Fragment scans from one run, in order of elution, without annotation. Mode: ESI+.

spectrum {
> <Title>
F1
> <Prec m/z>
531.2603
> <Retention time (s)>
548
	173.133|5
	181.089|3
	191.007|4
	265.108|4
	289.167|3
	308.197|4
	317.184|7
	318.189|3
	319.111|6
	355.206|4
	361.228|3
	375.181|4
	376.175|9
	391.770|4
	415.262|4
	422.271|3
	431.237|9
	458.195|6
	467.358|4
	478.331|3
	487.306|12
	489.321|3
	489.383|4
	510.391|4
	529.275|4
	529.309|3
	529.355|14
	531.262|100
}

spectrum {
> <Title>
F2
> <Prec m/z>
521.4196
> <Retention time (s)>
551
	79.055|17
	104.108|23
	125.003|33
	133.096|18
	136.053|22
	147.115|18
	165.162|18
	184.071|46
	185.089|18
	203.095|16
	223.161|17
	313.279|22
	347.295|41
	348.304|22
	409.224|16
	413.320|18
	444.212|18
	457.353|18
	478.404|17
	485.347|32
	485.381|28
	496.725|18
	502.404|29
	503.372|22
	506.363|16
	507.493|17
	519.390|52
	521.420|100
}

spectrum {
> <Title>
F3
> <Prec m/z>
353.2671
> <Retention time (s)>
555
	77.003|4
	111.061|3
	112.988|4
	114.079|3
	121.029|3
	123.047|3
	147.087|3
	151.988|3
	184.075|25
	209.151|3
	222.050|3
	230.140|5
	231.143|5
	234.187|4
	237.241|3
	239.138|3
	256.268|4
	264.269|10
	295.088|3
	314.209|3
	331.306|9
	335.302|3
	339.949|3
	344.285|5
	350.757|5
	351.254|3
	351.284|5
	353.266|100
}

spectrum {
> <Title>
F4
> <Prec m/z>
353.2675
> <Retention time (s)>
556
	81.072|5
	82.028|5
	85.047|6
	93.037|5
	107.057|5
	124.087|5
	125.000|4
	142.943|6
	143.059|7
	160.085|4
	169.084|5
	184.073|43
	195.091|5
	236.245|5
	239.234|4
	241.075|5
	264.268|19
	265.268|7
	285.172|5
	311.149|7
	314.313|5
	319.256|4
	329.193|6
	335.285|8
	343.277|6
	351.184|6
	351.247|8
	353.267|100
}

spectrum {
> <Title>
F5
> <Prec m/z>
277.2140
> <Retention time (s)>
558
	81.069|13
	91.055|9
	93.066|17
	125.018|9
	170.989|9
	193.126|8
	198.096|11
	222.181|4
	227.142|8
	234.980|13
	235.024|6
	237.065|13
	255.126|13
	275.282|17
	277.217|100
}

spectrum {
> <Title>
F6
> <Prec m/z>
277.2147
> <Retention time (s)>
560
	81.071|16
	95.087|20
	109.099|8
	120.044|5
	135.119|6
	149.093|10
	149.137|7
	163.106|7
	166.055|15
	173.158|7
	201.053|13
	213.080|7
	221.127|14
	237.187|20
	253.149|5
	259.135|7
	273.143|6
	275.274|14
	277.218|100
}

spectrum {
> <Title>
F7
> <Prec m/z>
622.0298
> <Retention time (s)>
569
	83.083|3
	140.066|3
	164.958|3
	184.072|42
	184.102|3
	185.945|3
	189.011|3
	204.975|5
	210.917|3
	228.910|5
	243.939|5
	250.977|3
	269.939|3
	305.245|3
	343.193|3
	373.966|3
	393.967|3
	413.965|3
	449.356|3
	475.982|3
	477.990|8
	523.356|3
	540.008|13
	568.352|3
	587.435|3
	619.479|4
	620.340|4
	622.029|100
}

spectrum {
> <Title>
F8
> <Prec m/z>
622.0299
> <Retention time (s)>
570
	131.954|3
	165.943|4
	184.074|50
	229.915|4
	231.908|4
	245.937|7
	267.941|8
	269.935|4
	287.950|5
	290.919|5
	311.956|5
	333.943|4
	393.961|6
	413.983|4
	415.965|5
	455.990|9
	475.994|5
	515.020|5
	540.008|13
	559.367|5
	560.028|4
	567.398|4
	592.726|4
	601.425|4
	619.434|7
	619.525|4
	620.414|4
	622.025|100
}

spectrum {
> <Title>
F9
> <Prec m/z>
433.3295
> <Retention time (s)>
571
	82.004|9
	108.091|10
	119.083|8
	141.075|9
	144.996|9
	171.033|8
	184.073|18
	215.003|7
	247.169|8
	259.239|16
	263.165|13
	315.232|9
	317.248|7
	325.180|7
	353.278|12
	363.176|7
	367.189|14
	385.289|9
	390.318|9
	396.859|15
	397.308|21
	406.276|7
	413.342|10
	415.316|14
	415.359|16
	416.333|9
	431.345|13
	433.333|100
}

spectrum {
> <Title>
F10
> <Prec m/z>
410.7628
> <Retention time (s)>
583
	86.098|6
	109.065|6
	125.001|18
	132.998|7
	139.095|6
	149.007|7
	151.150|8
	154.986|12
	155.975|7
	160.977|7
	163.017|8
	184.076|12
	199.023|6
	224.102|6
	262.108|9
	278.097|9
	331.216|14
	343.196|100
	344.192|10
	346.200|6
	361.209|39
	362.215|8
	377.346|6
	379.255|6
	391.316|10
	408.225|6
	409.161|9
	410.762|29
}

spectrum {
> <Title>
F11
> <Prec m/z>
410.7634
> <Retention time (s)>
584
	83.086|5
	85.103|7
	97.103|7
	117.936|5
	127.004|6
	163.113|5
	181.023|8
	184.076|9
	193.084|5
	263.099|6
	267.124|6
	269.170|5
	295.196|9
	337.197|8
	338.218|5
	343.195|100
	344.197|32
	345.201|5
	347.187|5
	356.034|5
	361.198|24
	362.202|9
	399.791|8
	400.261|8
	408.240|6
	409.157|6
	409.224|9
	410.769|13
}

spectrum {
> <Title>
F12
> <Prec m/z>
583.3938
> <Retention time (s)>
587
	117.088|2
	124.084|2
	144.080|3
	147.952|3
	186.122|4
	211.002|2
	215.144|2
	236.128|3
	285.102|3
	291.226|3
	297.120|3
	303.155|2
	306.249|2
	341.034|2
	362.171|2
	407.313|2
	411.764|2
	421.304|2
	458.930|2
	478.328|5
	478.356|3
	541.270|2
	554.262|2
	563.393|2
	567.443|2
	580.884|2
	581.369|4
	583.393|100
}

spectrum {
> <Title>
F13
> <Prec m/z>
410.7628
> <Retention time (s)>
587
	83.084|7
	86.097|17
	122.063|8
	123.040|6
	124.997|10
	134.106|7
	140.982|7
	166.063|7
	170.990|7
	181.016|6
	183.032|8
	190.073|21
	198.970|7
	214.177|9
	242.074|11
	284.186|25
	302.201|7
	319.100|7
	343.193|100
	344.203|13
	361.205|64
	362.225|12
	369.210|10
	369.725|7
	375.762|7
	380.452|8
	386.331|12
	410.758|14
}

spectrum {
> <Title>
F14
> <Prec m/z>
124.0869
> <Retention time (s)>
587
	123.048|5
	123.081|6
	124.038|13
	124.087|100
}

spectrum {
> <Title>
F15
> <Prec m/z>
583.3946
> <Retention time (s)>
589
	81.070|2
	99.080|4
	104.109|3
	145.109|2
	157.106|3
	161.130|2
	184.071|2
	201.017|2
	213.095|2
	215.070|2
	215.140|4
	299.139|3
	303.189|2
	307.167|2
	343.202|3
	371.245|4
	418.202|2
	444.359|2
	478.330|3
	544.317|2
	545.812|2
	567.402|2
	569.202|2
	579.757|2
	581.354|3
	581.426|2
	581.535|4
	583.393|100
}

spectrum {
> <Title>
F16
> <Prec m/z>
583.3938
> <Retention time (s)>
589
	77.005|4
	86.099|3
	105.068|2
	143.076|3
	157.103|3
	173.031|3
	232.133|4
	244.168|3
	278.212|3
	297.121|3
	313.209|3
	327.238|3
	344.252|2
	367.329|3
	397.286|2
	411.328|3
	413.772|3
	419.755|3
	447.300|3
	450.808|3
	478.334|3
	503.279|2
	522.427|2
	541.304|2
	547.468|2
	548.310|3
	581.529|7
	583.395|100
}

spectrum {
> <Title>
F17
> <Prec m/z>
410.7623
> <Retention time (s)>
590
	86.096|5
	109.097|6
	110.072|4
	119.019|7
	124.999|6
	137.137|9
	140.068|4
	147.119|5
	151.056|5
	162.943|5
	163.020|5
	283.163|4
	284.184|8
	295.167|5
	295.260|6
	313.207|6
	325.210|7
	327.295|6
	331.210|4
	343.194|100
	344.199|25
	345.206|10
	357.235|7
	357.426|5
	361.202|34
	362.206|16
	379.266|5
	410.757|34
}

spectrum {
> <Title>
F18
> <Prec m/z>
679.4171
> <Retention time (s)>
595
	132.088|2
	140.066|5
	171.006|2
	184.073|14
	185.077|2
	195.098|2
	202.033|2
	219.025|2
	235.111|2
	278.128|2
	322.172|2
	323.192|3
	381.151|2
	389.185|2
	391.190|2
	395.206|2
	419.720|3
	426.237|2
	451.764|2
	455.329|3
	479.337|2
	521.360|2
	538.297|2
	569.352|3
	579.370|2
	667.663|2
	677.405|3
	679.421|100
}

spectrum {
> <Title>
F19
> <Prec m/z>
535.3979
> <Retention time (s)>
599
	109.100|13
	115.039|14
	151.110|11
	165.168|10
	190.122|9
	193.157|13
	208.136|9
	269.236|11
	279.232|14
	283.187|37
	303.263|16
	339.248|40
	340.257|9
	343.194|28
	343.265|10
	371.108|9
	385.283|10
	391.358|26
	474.312|9
	483.389|10
	485.409|15
	501.392|33
	503.414|15
	517.402|10
	521.419|53
	532.375|10
	533.380|19
	535.393|100
}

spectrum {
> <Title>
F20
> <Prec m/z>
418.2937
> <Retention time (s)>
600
	95.084|9
	125.000|20
	151.150|7
	163.014|8
	167.001|5
	174.991|7
	180.997|4
	184.076|5
	185.016|8
	189.125|5
	215.023|4
	225.011|5
	229.049|5
	237.108|4
	240.098|5
	251.058|5
	292.204|4
	301.139|5
	301.300|6
	305.111|5
	311.169|5
	328.220|6
	358.166|9
	359.170|7
	361.173|12
	385.311|5
	416.277|4
	418.295|100
}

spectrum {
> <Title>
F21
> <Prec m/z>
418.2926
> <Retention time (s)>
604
	86.095|2
	119.072|1
	121.103|2
	129.072|2
	139.135|1
	140.996|1
	142.981|3
	184.041|2
	184.076|5
	192.994|2
	209.015|2
	212.029|1
	241.195|1
	254.147|2
	256.099|2
	256.229|1
	265.083|2
	284.142|2
	306.164|2
	310.079|1
	331.210|2
	339.210|1
	359.179|2
	362.165|1
	381.272|2
	403.320|2
	416.280|3
	418.293|100
}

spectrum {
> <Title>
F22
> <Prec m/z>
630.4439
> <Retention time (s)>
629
	81.032|22
	117.092|32
	157.102|40
	157.120|32
	167.035|17
	175.133|100
	186.124|50
	197.112|22
	215.147|96
	233.178|21
	244.165|27
	273.186|70
	280.156|19
	313.198|26
	331.209|26
	389.249|38
	390.249|29
	429.282|21
	447.295|41
	448.287|24
	463.303|24
	478.329|16
	482.319|15
	487.333|26
	505.333|39
	563.379|42
	621.438|19
	627.431|19
}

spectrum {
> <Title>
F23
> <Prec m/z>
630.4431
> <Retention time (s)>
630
	81.031|27
	115.075|21
	117.091|77
	170.994|18
	176.113|21
	184.072|37
	186.123|89
	204.148|25
	206.141|38
	215.144|86
	233.165|25
	235.160|19
	247.206|18
	273.187|43
	302.212|43
	331.217|24
	389.252|38
	445.280|30
	447.295|49
	448.297|27
	505.335|100
	545.367|25
	567.360|19
	573.402|19
	595.357|25
	609.427|21
	621.414|32
	628.455|19
}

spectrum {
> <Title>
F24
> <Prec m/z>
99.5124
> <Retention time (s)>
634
	78.999|27
	88.004|46
	97.009|100
	98.001|15
}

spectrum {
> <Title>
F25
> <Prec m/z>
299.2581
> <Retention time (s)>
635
	79.056|18
	81.070|16
	83.087|28
	95.091|17
	111.105|14
	130.138|17
	130.997|12
	131.988|14
	134.105|15
	137.101|13
	141.130|23
	149.129|12
	155.140|30
	161.015|13
	170.079|17
	175.151|13
	179.169|15
	185.997|15
	189.164|24
	197.133|13
	199.094|18
	227.234|17
	252.208|14
	257.111|13
	263.239|36
	275.178|17
	281.249|19
	299.256|100
}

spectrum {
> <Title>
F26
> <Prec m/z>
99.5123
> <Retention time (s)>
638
	78.999|28
	81.057|24
	88.005|41
	89.002|43
	90.001|43
	97.009|100
}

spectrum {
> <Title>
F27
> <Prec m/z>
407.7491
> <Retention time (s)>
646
	86.096|35
	131.003|17
	153.018|14
	163.014|67
	166.064|16
	176.990|21
	181.021|14
	183.000|16
	184.074|81
	189.007|55
	195.063|20
	197.017|15
	202.011|16
	221.222|14
	227.034|14
	229.041|13
	240.100|16
	253.066|13
	258.006|13
	262.253|30
	264.272|29
	334.176|18
	335.159|14
	337.166|100
	338.171|43
	339.165|39
	391.356|14
	407.745|36
}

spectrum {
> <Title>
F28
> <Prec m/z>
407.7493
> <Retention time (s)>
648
	86.095|29
	111.118|13
	124.999|17
	139.006|14
	169.016|14
	170.036|8
	170.994|11
	171.035|10
	174.989|13
	181.051|8
	184.074|42
	185.072|8
	189.006|15
	190.011|8
	191.003|13
	193.028|8
	195.075|7
	211.025|9
	233.082|10
	239.064|7
	272.996|7
	337.165|100
	338.170|11
	339.149|8
	340.164|23
	341.172|9
	353.200|8
	407.747|28
}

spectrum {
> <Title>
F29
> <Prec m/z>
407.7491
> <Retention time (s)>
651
	86.095|34
	124.999|45
	140.985|15
	142.985|11
	163.017|22
	167.015|14
	167.034|13
	174.993|20
	184.073|100
	185.009|46
	189.006|28
	190.015|11
	191.003|28
	201.020|11
	212.996|18
	215.027|12
	225.043|14
	239.058|16
	240.100|15
	253.077|11
	334.168|20
	335.150|16
	337.170|92
	338.169|37
	339.165|28
	339.181|25
	341.166|14
	407.749|53
}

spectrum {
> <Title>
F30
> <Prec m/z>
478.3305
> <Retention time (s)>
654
	83.087|27
	123.115|15
	133.085|33
	143.086|18
	146.100|19
	147.114|15
	149.133|25
	163.019|36
	167.110|16
	183.079|19
	184.074|15
	187.149|16
	199.154|21
	227.149|24
	231.205|13
	256.127|19
	257.033|23
	277.183|17
	284.325|20
	309.262|15
	319.277|21
	341.253|14
	394.222|18
	427.317|13
	429.365|15
	445.366|16
	476.377|14
	478.329|100
}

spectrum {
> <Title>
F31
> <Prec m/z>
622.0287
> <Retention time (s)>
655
	81.068|3
	123.079|3
	125.990|6
	184.073|4
	201.015|3
	203.966|4
	229.926|5
	272.128|4
	289.949|3
	290.919|7
	307.181|4
	309.945|4
	352.939|4
	391.181|4
	393.975|6
	409.271|3
	467.226|3
	475.997|4
	489.265|3
	558.022|6
	577.989|4
	616.854|3
	618.475|8
	618.517|5
	619.401|3
	619.485|14
	620.506|3
	622.023|100
}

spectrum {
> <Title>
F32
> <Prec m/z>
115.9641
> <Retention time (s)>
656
	92.947|11
	115.964|100
}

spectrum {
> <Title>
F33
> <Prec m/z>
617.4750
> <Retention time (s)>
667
	81.070|4
	111.115|3
	126.073|4
	159.096|3
	165.052|3
	179.033|3
	184.971|3
	196.002|3
	204.135|3
	226.061|7
	237.074|3
	243.940|4
	244.923|4
	265.168|4
	276.145|4
	289.939|4
	318.210|4
	336.957|3
	344.316|3
	375.234|3
	377.210|3
	391.977|3
	466.212|4
	475.316|4
	609.413|5
	614.356|3
	615.456|45
	617.470|100
}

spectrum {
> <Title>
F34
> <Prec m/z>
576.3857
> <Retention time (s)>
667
	86.095|3
	89.058|4
	95.085|3
	133.087|7
	188.100|2
	191.000|2
	199.099|2
	199.120|3
	213.046|2
	253.294|2
	315.253|2
	337.172|2
	389.348|2
	455.348|2
	478.324|4
	543.763|2
	544.385|2
	555.459|3
	557.451|5
	559.483|4
	560.474|4
	565.400|3
	565.888|3
	566.395|3
	573.451|2
	573.576|2
	573.910|4
	576.383|100
}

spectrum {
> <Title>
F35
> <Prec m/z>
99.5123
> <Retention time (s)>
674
	78.998|11
	88.004|49
	91.902|6
	97.010|100
}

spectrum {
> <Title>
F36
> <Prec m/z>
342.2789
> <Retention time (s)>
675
	81.071|4
	82.066|4
	83.086|4
	86.096|5
	104.108|6
	109.101|4
	124.998|18
	137.132|3
	184.073|100
	185.074|9
	262.209|4
	262.253|50
	263.255|10
	302.146|4
	314.744|3
	342.274|12
}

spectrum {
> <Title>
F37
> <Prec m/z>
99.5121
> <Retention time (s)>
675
	88.004|50
	96.532|12
	97.008|39
	98.006|44
	99.512|100
}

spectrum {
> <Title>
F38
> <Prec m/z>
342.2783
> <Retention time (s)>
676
	83.086|3
	85.104|3
	86.095|5
	184.074|100
	185.079|4
	256.260|3
	262.252|58
	263.256|16
	264.264|3
	342.278|4
}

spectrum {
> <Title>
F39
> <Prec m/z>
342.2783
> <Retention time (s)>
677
	82.068|5
	83.087|4
	85.100|3
	86.094|6
	97.103|9
	124.999|7
	133.102|4
	175.994|4
	184.074|100
	185.075|6
	256.260|4
	262.255|41
	263.258|9
	342.283|13
}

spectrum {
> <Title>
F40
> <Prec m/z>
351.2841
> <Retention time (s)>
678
	86.096|7
	125.000|9
	184.074|100
	185.075|6
	256.265|3
	262.253|61
	263.256|15
	342.281|9
}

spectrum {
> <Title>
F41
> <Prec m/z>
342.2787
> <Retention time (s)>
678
	86.098|3
	124.997|4
	184.074|100
	185.077|5
	239.238|5
	256.262|4
	262.253|55
	263.256|10
	342.282|7
}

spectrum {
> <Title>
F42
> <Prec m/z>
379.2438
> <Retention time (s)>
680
	121.099|5
	143.981|4
	153.129|4
	184.074|100
	185.038|5
	185.081|5
	197.225|4
	208.947|5
	232.205|7
	236.090|5
	247.102|5
	251.120|22
	261.234|4
	262.254|4
	264.270|6
	272.990|5
	273.995|7
	318.171|9
	320.172|6
	345.346|5
	363.361|9
	369.231|11
	370.234|38
	370.740|20
	371.241|9
	371.739|5
	377.739|7
	379.245|58
}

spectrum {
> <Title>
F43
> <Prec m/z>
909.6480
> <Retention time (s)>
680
	86.093|1
	89.058|1
	183.119|1
	184.077|4
	187.075|1
	203.130|1
	265.155|1
	283.022|3
	289.986|1
	305.983|3
	465.223|1
	481.179|1
	515.298|1
	780.551|1
	876.817|1
	894.168|1
	896.442|1
	897.551|1
	905.533|3
	905.718|4
	906.538|4
	906.651|1
	906.708|1
	907.397|1
	907.523|2
	907.593|1
	908.092|1
	909.648|100
}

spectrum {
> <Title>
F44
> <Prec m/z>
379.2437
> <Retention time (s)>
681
	83.081|4
	85.100|6
	125.000|6
	139.006|5
	161.011|6
	167.035|8
	177.014|5
	184.073|100
	185.081|12
	189.989|5
	197.049|5
	206.192|5
	246.227|7
	252.117|6
	254.043|6
	255.992|7
	260.238|20
	262.247|11
	275.041|7
	301.107|4
	320.172|5
	329.698|4
	338.171|7
	369.263|5
	370.235|26
	370.739|14
	371.238|16
	379.244|47
}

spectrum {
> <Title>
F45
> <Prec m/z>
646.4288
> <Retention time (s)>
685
	132.085|3
	174.130|4
	188.144|4
	189.997|2
	216.136|8
	218.155|3
	234.148|7
	235.147|4
	244.132|5
	254.135|3
	262.145|6
	263.148|5
	280.154|9
	285.276|2
	307.200|2
	404.266|2
	474.262|3
	475.263|2
	526.398|3
	527.387|3
	534.305|7
	586.404|18
	587.406|4
	588.413|2
	604.402|3
	615.356|2
	644.423|7
	646.430|100
}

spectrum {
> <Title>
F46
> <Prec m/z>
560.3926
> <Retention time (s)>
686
	97.104|4
	121.064|2
	145.100|5
	147.119|3
	148.110|5
	163.113|5
	187.149|2
	188.146|3
	189.166|3
	191.124|3
	191.181|3
	208.137|3
	219.122|2
	236.130|4
	254.141|8
	280.158|2
	305.173|8
	316.277|2
	337.230|3
	388.247|11
	448.272|10
	500.366|11
	501.357|4
	543.490|4
	557.441|15
	558.375|11
	558.449|8
	560.393|100
}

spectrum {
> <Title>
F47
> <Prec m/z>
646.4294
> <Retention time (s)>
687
	121.069|4
	150.127|4
	161.062|4
	177.115|5
	190.005|4
	197.071|5
	220.133|4
	234.144|7
	244.139|7
	253.149|4
	262.143|8
	280.155|20
	288.120|5
	318.149|6
	339.178|5
	358.184|4
	413.259|4
	473.267|4
	474.278|7
	476.286|4
	526.397|7
	534.315|4
	535.294|8
	586.406|22
	587.412|4
	643.385|6
	644.401|7
	646.430|100
}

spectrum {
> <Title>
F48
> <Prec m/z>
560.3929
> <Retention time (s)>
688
	125.136|2
	147.122|2
	149.089|2
	169.086|2
	175.148|2
	181.141|2
	224.128|2
	235.172|2
	236.126|5
	254.140|3
	293.247|3
	303.167|2
	305.177|3
	318.133|2
	373.272|2
	388.244|7
	389.250|2
	448.263|3
	500.372|12
	501.383|3
	509.260|2
	541.466|2
	543.480|7
	544.484|2
	557.448|12
	558.381|3
	558.455|12
	560.394|100
}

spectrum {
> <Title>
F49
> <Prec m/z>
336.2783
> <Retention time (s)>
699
	80.949|6
	86.095|8
	95.087|15
	98.983|10
	110.964|13
	111.079|7
	111.116|6
	123.040|7
	124.997|14
	158.057|8
	166.060|7
	167.067|7
	168.979|8
	180.176|9
	184.071|100
	185.073|16
	189.901|8
	191.000|6
	198.186|9
	201.128|8
	250.252|67
	251.254|14
	293.249|18
	297.096|7
	311.109|6
	322.695|7
	327.179|8
	334.202|6
}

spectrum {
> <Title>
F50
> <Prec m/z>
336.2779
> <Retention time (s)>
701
	81.066|6
	83.082|8
	85.098|7
	86.096|20
	97.102|10
	113.130|7
	123.114|6
	132.997|6
	158.153|6
	161.062|8
	165.018|8
	184.046|21
	184.073|92
	184.164|8
	184.993|6
	185.082|8
	219.045|8
	241.233|7
	248.247|8
	250.255|100
	251.259|14
	256.261|17
	293.244|8
	320.125|7
	325.194|14
	329.776|9
	334.170|8
	336.279|7
}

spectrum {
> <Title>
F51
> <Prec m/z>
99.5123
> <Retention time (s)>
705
	88.004|100
	89.000|33
	96.963|23
	97.009|61
	97.987|11
}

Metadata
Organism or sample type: Homo sapiens
Acquired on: maXis 4G
Preparation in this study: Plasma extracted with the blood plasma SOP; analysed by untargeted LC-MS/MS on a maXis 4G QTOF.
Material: blood plasma
Clinical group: liver cirrhosis
Dataset: Nobel twin study blood plasma
